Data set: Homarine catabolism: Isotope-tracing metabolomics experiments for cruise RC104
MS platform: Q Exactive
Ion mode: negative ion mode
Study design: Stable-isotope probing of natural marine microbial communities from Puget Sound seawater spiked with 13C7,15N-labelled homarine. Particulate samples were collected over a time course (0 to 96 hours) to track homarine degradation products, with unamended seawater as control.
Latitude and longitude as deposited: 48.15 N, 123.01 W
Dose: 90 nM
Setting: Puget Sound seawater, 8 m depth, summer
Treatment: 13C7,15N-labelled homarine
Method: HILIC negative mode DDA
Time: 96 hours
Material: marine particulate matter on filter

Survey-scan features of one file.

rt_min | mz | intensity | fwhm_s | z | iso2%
12.47 | 519.1560 | 6.4e4 | 21 | - | -
12.47 | 245.0166 | 2.4e4 | 24 | - | -
12.47 | 151.0615 | 2.1e4 | 27 | - | -
12.47 | 168.0143 | 1.7e4 | 25 | - | -
12.49 | 343.9944 | 9.2e4 | 27 | - | -
12.49 | 131.0814 | 3.7e4 | 15 | - | -
12.49 | 168.0422 | 1.8e4 | 19 | - | -
12.49 | 341.0209 | 1.4e4 | 17 | - | -
12.51 | 66.0084 | 5.4e4 | 11 | - | -
12.51 | 131.0338 | 4.5e4 | 26 | - | -
12.51 | 65.9972 | 4.2e4 | 10 | - | -
12.51 | 212.1303 | 3.2e4 | 14 | - | -
12.51 | 191.0188 | 2.3e4 | 20 | - | -
12.51 | 284.0087 | 2.1e4 | 25 | - | -
12.51 | 104.0241 | 2.1e4 | 18 | - | -
12.51 | 352.9965 | 1.6e4 | 20 | - | -
12.51 | 61.0031 | 1.4e4 | 55 | - | -
12.51 | 76.9867 | 1.4e4 | 10 | - | -
12.51 | 138.0297 | 1.4e4 | 19 | - | -
12.53 | 92.0241 | 1.1e5 | 9 | - | -
12.53 | 136.0504 | 1.0e5 | 6 | - | -
12.53 | 122.0347 | 8.2e4 | 6 | - | -
12.53 | 339.0237 | 7.8e4 | 20 | - | -
12.53 | 68.0129 | 7.0e4 | 11 | - | -
12.53 | 171.0667 | 6.3e4 | 10 | - | -
12.53 | 95.0237 | 5.2e4 | 8 | - | -
12.53 | 93.0081 | 4.9e4 | 11 | - | -
12.53 | 182.0579 | 4.8e4 | 29 | - | -
12.53 | 99.0187 | 4.8e4 | 17 | - | -
12.53 | 108.0190 | 4.6e4 | 12 | - | -
12.53 | 147.0665 | 4.5e4 | 6 | - | -
12.53 | 175.0617 | 4.2e4 | 30 | - | -
12.53 | 187.0618 | 4.0e4 | 6 | - | -
12.53 | 138.0661 | 4.0e4 | 15 | - | -
12.53 | 144.0556 | 3.5e4 | 27 | - | -
12.53 | 149.0458 | 3.4e4 | 10 | - | -
12.53 | 160.0506 | 3.0e4 | 29 | - | -
12.53 | 226.0178 | 2.8e4 | 24 | - | -
12.53 | 160.0605 | 2.7e4 | 21 | - | -
12.53 | 164.0455 | 2.2e4 | 10 | - | -
